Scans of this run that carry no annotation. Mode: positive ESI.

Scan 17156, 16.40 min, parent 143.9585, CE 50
(52.9042,4011)
(57.0284,4458)
(60.9843,4277)
(63.0334,3857)
(72.0809,10000)
(127.8511,3818)
(138.1691,3887)

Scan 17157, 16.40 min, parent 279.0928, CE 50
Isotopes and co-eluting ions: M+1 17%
(89.4637,6460)
(97.6629,6421)
(131.6110,7510)
(177.1102,6987)
(279.0945,10000)

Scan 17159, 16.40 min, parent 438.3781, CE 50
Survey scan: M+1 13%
(60.3344,9326)
(93.1695,9043)
(120.1078,9092)
(141.2247,10000)

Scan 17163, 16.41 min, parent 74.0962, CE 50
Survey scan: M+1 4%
(46.0651,1044)
(74.0964,10000)

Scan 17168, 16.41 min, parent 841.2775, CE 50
(737.8207,10000)

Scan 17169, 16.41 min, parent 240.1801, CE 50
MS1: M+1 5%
(62.7237,9775)
(65.1242,10000)
(181.8116,8589)
(190.6544,9150)

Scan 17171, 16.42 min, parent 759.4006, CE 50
(84.0808,6338)
(86.0963,5249)
(87.0594,3301)
(110.0713,10000)
(120.0810,3647)
(367.2036,3496)

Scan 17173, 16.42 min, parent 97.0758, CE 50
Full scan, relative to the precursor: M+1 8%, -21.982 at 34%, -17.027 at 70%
(44.9314,1456)
(80.8373,1436)
(97.0758,10000)

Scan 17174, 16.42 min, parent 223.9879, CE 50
(56.7689,7764)
(56.7791,9736)
(81.4306,10000)
(174.0123,8643)

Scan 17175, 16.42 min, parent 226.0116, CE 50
(59.7409,7622)
(107.5117,8301)
(132.1971,10000)

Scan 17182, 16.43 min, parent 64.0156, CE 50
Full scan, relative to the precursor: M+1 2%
(40.3480,6987)
(41.5507,7329)
(43.1345,7866)
(49.3299,8491)
(53.7318,7915)
(54.7447,10000)

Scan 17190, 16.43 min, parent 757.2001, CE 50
(506.9246,10000)
(685.5328,9674)

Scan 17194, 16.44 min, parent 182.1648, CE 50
(52.2767,7837)
(68.0017,8760)
(77.1283,8223)
(171.5222,10000)

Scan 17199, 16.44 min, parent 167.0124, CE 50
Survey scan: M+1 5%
(43.9063,861)
(84.9595,10000)
(125.9861,1141)

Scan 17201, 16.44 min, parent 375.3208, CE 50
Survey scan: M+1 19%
(54.5756,10000)
(59.7831,9565)
(67.5078,9180)
(101.1405,9331)
(174.4117,9224)
(220.0671,9751)

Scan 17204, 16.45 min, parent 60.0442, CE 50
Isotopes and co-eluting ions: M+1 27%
(42.0337,235)
(43.0178,3623)
(55.0465,85)
(60.0443,10000)

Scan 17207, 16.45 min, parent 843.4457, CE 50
(424.0406,8667)
(619.6468,10000)
(658.3668,9224)

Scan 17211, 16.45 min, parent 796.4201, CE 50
(94.0258,4075)
(110.0707,10000)
(129.9604,4678)
(346.8792,4387)
(350.2708,4553)
(497.7553,5454)
(767.1131,4626)

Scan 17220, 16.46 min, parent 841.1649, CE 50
(411.6170,7411)
(412.8415,7391)
(415.8336,9531)
(420.8840,8806)
(429.2831,7505)
(442.9705,6626)
(467.1859,6744)
(487.8127,8692)
(493.6018,8451)
(511.3495,7887)
(532.3272,8545)
(535.9603,7565)
(566.5554,7860)
(607.3340,8410)
(608.1260,7693)
(638.5688,7686)
(691.2866,10000)
(714.4170,8122)
(724.6424,8759)
(796.3000,8491)
(800.0711,8779)
(812.4124,8364)

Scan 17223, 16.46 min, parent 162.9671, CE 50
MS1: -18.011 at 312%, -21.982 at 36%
(41.5205,9458)
(56.3649,8770)
(61.4841,8726)
(88.1945,9502)
(137.1739,10000)

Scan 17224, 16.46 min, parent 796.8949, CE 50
(1069.2677,8950)
(1449.7155,9185)
(1875.8605,10000)

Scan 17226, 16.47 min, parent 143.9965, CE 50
(72.0807,10000)
(82.7188,4927)
(92.7800,4221)
(106.4077,4697)
(118.8411,5371)

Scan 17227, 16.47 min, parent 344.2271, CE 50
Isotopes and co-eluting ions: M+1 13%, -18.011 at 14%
(56.1497,8931)
(88.6025,7988)
(104.0718,7822)
(168.0825,9404)
(188.3182,10000)
(265.4130,9375)

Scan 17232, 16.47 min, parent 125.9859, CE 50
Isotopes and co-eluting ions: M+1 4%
(42.3739,4854)
(47.7671,5493)
(84.9595,10000)
(119.5396,5361)

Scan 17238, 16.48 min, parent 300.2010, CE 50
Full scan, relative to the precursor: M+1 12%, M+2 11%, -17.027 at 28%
(74.0295,9966)
(89.0598,8652)
(151.9522,9019)
(276.2351,10000)

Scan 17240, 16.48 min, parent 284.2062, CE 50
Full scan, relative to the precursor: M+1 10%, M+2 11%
(74.0938,8096)
(138.1110,7925)
(232.1302,9312)
(256.2618,10000)

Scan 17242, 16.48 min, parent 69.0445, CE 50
(57.0999,1107)
(69.0447,10000)

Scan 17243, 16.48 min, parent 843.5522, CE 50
(771.6673,10000)

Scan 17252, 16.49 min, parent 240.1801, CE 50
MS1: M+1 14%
(55.6811,9946)
(58.4074,10000)
(81.6540,8574)
(94.5302,8809)
(188.7257,9478)

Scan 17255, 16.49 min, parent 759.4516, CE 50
(84.0809,4636)
(86.0967,3877)
(110.0715,10000)
(113.1242,3562)
(120.0807,7222)
(125.1533,3381)
(190.1000,3674)
(292.8527,3330)
(365.1552,3845)
(539.8538,3130)
(613.4024,3535)

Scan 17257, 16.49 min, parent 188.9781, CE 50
(45.6586,8462)
(45.7526,8857)
(52.3743,10000)
(53.6582,7700)
(60.3626,8579)
(65.9151,8613)
(70.0815,8911)

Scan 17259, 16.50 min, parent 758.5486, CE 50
(262.8946,10000)
(281.0546,8374)
(388.8043,7891)
(423.8689,8213)

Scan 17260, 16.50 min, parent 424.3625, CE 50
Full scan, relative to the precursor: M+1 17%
(61.8754,10000)
(74.4710,9678)
(76.6878,9531)
(88.5627,9590)
(100.4590,8623)
(110.9264,8462)
(112.6127,9458)
(302.0569,9839)
(384.6121,8887)

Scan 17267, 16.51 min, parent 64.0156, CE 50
(45.0199,10000)

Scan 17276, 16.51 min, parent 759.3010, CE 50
(544.6978,10000)

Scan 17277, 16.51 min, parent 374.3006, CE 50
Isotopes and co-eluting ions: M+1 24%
(52.2686,9282)
(55.4280,7720)
(63.1755,8315)
(66.4965,8843)
(75.2315,10000)
(79.5200,8960)
(85.5417,8164)
(117.2295,9033)
(154.3651,9629)
(240.4296,9165)
(280.2859,8472)

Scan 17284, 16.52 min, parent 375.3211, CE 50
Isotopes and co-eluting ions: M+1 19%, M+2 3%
(50.0442,7485)
(76.7870,9590)
(133.7277,8511)
(273.3536,10000)

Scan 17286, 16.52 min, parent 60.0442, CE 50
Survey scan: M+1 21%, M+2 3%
(42.0337,183)
(43.0178,3557)
(60.0443,10000)

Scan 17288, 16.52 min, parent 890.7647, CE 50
(658.8837,10000)

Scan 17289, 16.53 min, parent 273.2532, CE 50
(59.6041,9419)
(70.9344,8989)
(79.3056,10000)
(79.5888,9224)
(250.9863,9116)

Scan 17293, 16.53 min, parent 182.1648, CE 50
(44.5557,8755)
(63.4901,10000)
(105.7969,9209)
(139.1233,9961)

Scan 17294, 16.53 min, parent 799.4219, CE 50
(454.8059,10000)
(469.6727,9874)

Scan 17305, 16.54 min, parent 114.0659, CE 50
(44.0495,7974)
(69.0219,1741)
(72.0807,4812)
(80.0856,1561)
(114.0656,10000)

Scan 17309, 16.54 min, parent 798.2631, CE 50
(101.3191,7773)
(110.0714,10000)
(228.4375,8564)
(506.5503,7319)
(571.2596,8369)

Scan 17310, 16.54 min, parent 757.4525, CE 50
(110.0713,10000)
(621.8881,3481)
(685.1212,3523)
(754.7968,4785)

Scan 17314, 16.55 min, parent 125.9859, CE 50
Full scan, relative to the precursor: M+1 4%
(43.1315,5713)
(55.8140,5991)
(84.9599,10000)
(108.7993,5708)

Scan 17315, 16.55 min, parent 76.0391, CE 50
(45.1842,5352)
(49.2752,5225)
(76.0397,10000)

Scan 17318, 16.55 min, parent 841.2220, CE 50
(416.2981,5933)
(663.8694,5376)
(836.6753,10000)

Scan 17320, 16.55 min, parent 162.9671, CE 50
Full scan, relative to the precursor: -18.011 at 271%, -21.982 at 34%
(44.6383,9238)
(60.7033,9980)
(94.0339,8950)
(94.6831,10000)

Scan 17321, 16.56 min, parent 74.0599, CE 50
(46.0650,10000)
(74.0599,727)

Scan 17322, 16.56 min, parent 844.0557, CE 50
(760.4358,10000)

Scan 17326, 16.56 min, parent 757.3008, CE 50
(110.0712,10000)
(118.3911,6064)
(162.5714,5625)
(228.4254,9067)
(429.8731,6108)
(575.2668,6631)

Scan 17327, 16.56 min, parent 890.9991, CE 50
(709.9737,10000)

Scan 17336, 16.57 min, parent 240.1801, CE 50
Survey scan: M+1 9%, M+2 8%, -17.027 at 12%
(65.9519,9673)
(74.9688,8828)
(87.9544,8413)
(107.1299,10000)
(127.9539,8999)

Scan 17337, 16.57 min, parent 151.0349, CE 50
(45.0334,10000)
(47.1900,1866)
(76.3479,2161)
(77.5356,1741)
(82.0139,2871)
(128.0189,3000)

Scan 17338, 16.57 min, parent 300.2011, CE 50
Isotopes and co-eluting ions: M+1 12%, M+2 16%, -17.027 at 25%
(51.0037,8145)
(61.3668,8569)
(64.3050,8774)
(66.0758,10000)
(67.3469,9038)
(74.9986,8423)
(131.3375,9023)
(266.3693,9629)

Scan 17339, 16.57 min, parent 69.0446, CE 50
(43.0252,751)
(69.0446,10000)

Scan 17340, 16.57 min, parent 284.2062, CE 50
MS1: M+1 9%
(66.1044,7578)
(69.8150,7119)
(87.3905,7651)
(92.6822,7510)
(228.4210,10000)

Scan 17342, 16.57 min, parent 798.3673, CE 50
(110.0714,10000)
(124.9734,5571)
(131.2838,6787)
(228.4286,7495)
(690.4971,7544)

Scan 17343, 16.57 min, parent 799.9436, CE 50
(84.0806,7041)
(86.0966,4207)
(110.0711,10000)
(120.0805,4502)
(125.0727,3364)
(126.9347,3142)
(129.1026,3528)
(168.8118,2961)

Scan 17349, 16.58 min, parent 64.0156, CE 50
(46.1878,10000)

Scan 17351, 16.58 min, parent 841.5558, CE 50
(709.8868,10000)
(819.8400,9268)

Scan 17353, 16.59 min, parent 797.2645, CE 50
(715.6179,10000)

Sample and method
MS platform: Thermo Orbitrap Exploris 240
Run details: run type: blank
Project: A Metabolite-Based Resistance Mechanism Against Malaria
